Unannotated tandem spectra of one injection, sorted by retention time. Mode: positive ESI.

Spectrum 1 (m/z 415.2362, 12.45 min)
54.9868[40]  55.9884[39]  56.9643[89]  58.9602[35]
83.0169[58]  84.9585[60]  97.0313[42]  97.9670[30]
103.0192[53]  107.0145[61]  109.0311[49]  110.9730[86]
119.0239[30]  130.0724[28]  137.0637[100]  139.0779[61]
140.0829[38]  153.0982[49]  165.0940[38]  209.0734[51]
219.1409[44]  295.1958[66]

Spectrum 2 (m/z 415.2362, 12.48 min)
54.9851[20]  56.9643[30]  57.0698[22]  69.0329[12]
79.0558[11]  82.9809[38]  83.0169[26]  84.9585[34]
86.9749[15]  95.0166[100]  97.0328[21]  98.9729[18]
107.0160[14]  109.0322[75]  110.9753[50]  111.0481[40]
115.9817[17]  135.0466[11]  151.0768[18]  204.8056[16]
249.9539[9]  295.1915[49]

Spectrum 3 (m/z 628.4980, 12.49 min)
57.0706[18]  89.0596[100]  90.0623[15]  97.1001[24]
133.0856[93]  135.0910[9]  177.1109[24]  197.2250[18]
265.1622[7]  285.2762[23]  309.1890[6]  329.3081[9]
479.3907[6]  561.3032[8]  567.4440[6]  568.3777[9]
573.4639[5]  611.4694[69]  612.4687[17]  613.4791[17]
620.8204[7]  628.4932[59]

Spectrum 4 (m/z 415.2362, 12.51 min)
81.0010[4]  112.9893[11]  131.0021[4]  139.0780[4]
295.1932[100]  296.1970[20]  297.1985[7]

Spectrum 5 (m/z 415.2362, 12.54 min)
56.9632[5]  98.9745[6]  112.9903[5]  137.0620[4]
151.0783[4]  165.0948[14]  193.1251[14]  194.1314[8]
219.1410[6]  221.1631[5]  247.1707[5]  295.1940[100]
296.1973[34]  297.1931[14]  298.1952[4]

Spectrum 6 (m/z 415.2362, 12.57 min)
56.9654[5]  97.0315[4]  97.9683[6]  98.9753[6]
111.0453[8]  112.9910[13]  139.0782[8]  221.1566[4]
295.1684[5]  295.1946[100]  296.1976[22]

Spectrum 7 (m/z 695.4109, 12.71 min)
73.0271[17]  355.0630[3]  565.3683[7]  578.3129[6]
598.4896[11]  599.5063[5]  626.0626[12]  671.5043[5]
679.4042[7]  695.4101[100]

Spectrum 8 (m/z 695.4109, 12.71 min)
133.0868[5]  305.1511[2]  311.2940[3]  353.2602[13]
369.2339[4]  453.1940[17]  569.1248[7]  659.3045[1]
688.9089[11]  695.4115[100]

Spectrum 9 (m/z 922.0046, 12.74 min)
789.9944[2]  861.0189[4]  905.6127[5]  922.0099[100]

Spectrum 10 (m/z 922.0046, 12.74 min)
73.0078[20]  111.0429[21]  184.0768[3]  675.9692[8]
774.5215[3]  790.9910[8]  837.5962[19]  842.5223[11]
922.0097[100]

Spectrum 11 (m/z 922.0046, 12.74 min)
85.0996[43]  111.9758[45]  229.9192[28]  283.1093[15]
440.0002[6]  482.3055[20]  523.9500[16]  571.3423[21]
635.9673[24]  657.9579[14]  677.9780[35]  789.9823[25]
790.9910[51]  791.9783[5]  851.6101[22]  892.0554[28]
922.0063[100]

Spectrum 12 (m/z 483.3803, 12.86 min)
90.9762[8]  159.9147[6]  235.1360[7]  240.1347[19]
279.1561[27]  337.2082[13]  371.1572[14]  411.2736[5]
435.3148[14]  451.3163[14]  451.3534[1]  465.4445[18]
466.2766[13]  469.2223[4]  483.3782[100]

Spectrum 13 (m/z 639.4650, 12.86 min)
146.0907[9]  232.1255[8]  258.1712[8]  303.0841[2]
359.1539[4]  413.7430[5]  491.2361[1]  571.2086[4]
594.2402[2]  624.2538[1]  624.4221[6]  630.4672[5]
639.4645[100]

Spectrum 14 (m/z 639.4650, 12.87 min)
99.0447[21]  111.1199[34]  153.0629[54]  205.1217[36]
226.1663[43]  244.0544[18]  258.1638[100]  279.9085[26]
341.2054[17]  351.0721[30]  390.2171[16]  402.1622[20]

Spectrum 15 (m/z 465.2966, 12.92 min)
111.0780[8]  277.0473[6]  295.1454[7]  340.2329[5]
363.1627[4]  447.2864[100]  448.2881[26]  449.2928[12]
451.3105[8]  465.3015[10]

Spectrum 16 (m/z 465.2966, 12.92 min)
183.9263[11]  221.0458[19]  267.0197[7]  319.1953[20]
320.1652[7]  369.1680[32]  404.2905[9]  414.2516[12]
429.2764[100]  430.2776[52]  430.7230[13]  431.2864[53]
431.5161[5]  447.2833[51]  448.2935[29]

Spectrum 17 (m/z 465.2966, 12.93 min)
127.0362[7]  207.1187[10]  377.1484[5]  424.1718[5]
429.2763[7]  447.2848[100]  448.2874[73]  449.1547[4]
449.2940[8]  450.2910[4]  465.2947[37]

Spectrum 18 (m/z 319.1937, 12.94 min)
54.9851[62]  81.0002[100]  95.0169[78]  97.9661[19]
109.0299[14]  111.9792[29]  119.0161[22]  120.0188[19]
124.9915[25]  126.9853[9]  127.9857[14]  139.0088[13]
153.0216[19]  163.0774[11]  171.0473[18]  190.0973[22]
209.0872[27]  215.1104[8]  217.1279[10]  223.1015[12]
245.1179[9]  319.1931[32]

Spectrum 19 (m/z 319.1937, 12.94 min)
56.9653[26]  66.9855[54]  81.0014[94]  82.0041[11]
83.9510[24]  97.9671[32]  98.9717[17]  104.9987[9]
109.0299[18]  110.9752[100]  111.9819[9]  119.0164[31]
131.0185[9]  175.0416[9]  184.0417[8]  246.0520[5]
249.1459[8]

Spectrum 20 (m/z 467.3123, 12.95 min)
71.0855[4]  307.2179[2]  319.1916[9]  401.2206[3]
424.0649[12]  431.2794[5]  432.3105[1]  449.2901[15]
450.2977[4]  451.3481[3]  467.3120[100]

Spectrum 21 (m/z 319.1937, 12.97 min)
53.9788[29]  54.9845[13]  66.9860[13]  81.0018[25]
82.0026[6]  83.9495[14]  95.0148[21]  99.9626[19]
105.0672[10]  107.0190[8]  110.9757[100]  111.0424[21]
111.9774[13]  119.0176[26]  131.0149[16]  136.0863[9]
147.0473[8]  167.0405[11]  208.1137[26]

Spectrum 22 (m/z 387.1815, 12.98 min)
171.0345[19]  320.1907[15]  337.2771[17]  387.1818[100]

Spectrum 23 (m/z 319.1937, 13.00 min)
53.9763[32]  54.9862[21]  56.9650[27]  66.9870[12]
67.9902[18]  81.0019[65]  83.0164[34]  95.0152[27]
97.9676[92]  99.9633[13]  110.9770[100]  111.1512[10]
111.9846[17]  119.0159[18]  131.0152[30]  153.0210[31]
153.0632[28]  185.0658[21]  221.0818[7]  236.1404[8]

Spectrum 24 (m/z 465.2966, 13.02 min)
121.0604[18]  128.9511[15]  145.0228[17]  181.1000[19]
195.0368[7]  227.9229[15]  253.0806[4]  319.1961[13]
373.1365[24]  429.2738[100]  430.2752[29]  430.3054[18]
447.2883[55]

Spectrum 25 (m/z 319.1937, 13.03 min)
66.9847[32]  69.0000[32]  81.0022[100]  95.0158[60]
97.9678[54]  98.9747[14]  110.9754[72]  111.0458[24]
111.9807[7]  119.0160[34]  124.9887[86]  133.0318[47]
134.0327[34]  135.0094[25]  147.0497[31]  151.0803[26]
153.0211[7]  169.0592[8]  231.1413[13]  275.1789[8]
304.1498[8]  319.1904[18]

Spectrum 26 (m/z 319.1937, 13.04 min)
53.9784[9]  54.9918[5]  56.9653[33]  66.9856[43]
67.0523[14]  78.9877[6]  80.9991[44]  97.9678[38]
104.9998[23]  105.0702[17]  110.9742[100]  111.9795[10]
119.0162[22]  123.0794[13]  131.0175[6]  133.0297[9]
135.0128[9]  136.0742[7]  145.1677[8]  207.1180[10]

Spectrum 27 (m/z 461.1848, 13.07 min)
56.0510[6]  85.0660[7]  90.9773[35]  275.9750[6]
297.1269[9]  325.2101[100]  326.2162[25]  393.7741[5]
394.2650[35]  431.3147[32]  443.2668[18]  443.3525[5]
447.2870[19]

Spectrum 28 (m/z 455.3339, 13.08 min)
215.1227[2]  251.1751[2]  268.1628[10]  291.2079[7]
307.2607[1]  319.1922[5]  325.2106[7]  327.2331[4]
341.2076[5]  386.9166[7]  387.1825[11]  389.1960[4]
394.3129[2]  395.2795[4]  407.3637[2]  423.0473[3]
423.3546[5]  440.3532[2]  455.3331[100]

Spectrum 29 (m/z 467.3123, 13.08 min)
98.1055[26]  111.0813[8]  181.1197[39]  252.1728[6]
256.9409[9]  297.2644[9]  300.0824[23]  338.1652[6]
417.6680[10]  425.1098[43]  449.2893[19]  467.3146[100]

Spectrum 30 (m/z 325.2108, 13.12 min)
62.0591[84]  93.0683[84]  95.0830[45]  110.1055[33]
121.0642[19]  159.0793[100]  165.1914[88]  227.1027[59]
256.1072[90]  308.8563[11]  325.2111[47]

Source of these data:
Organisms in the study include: Tolypocladium inflatum, Tolypocladium geodes, Tolypocladium cylindrosporum, Tolypocladium tundrense
Instrument: 6545 Q-TOF LC/MS
Preparation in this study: Fungal extracts were prefractionated and further separated by HPLC; fractions analysed on an Agilent 6545 Q-TOF LC/MS.
Title: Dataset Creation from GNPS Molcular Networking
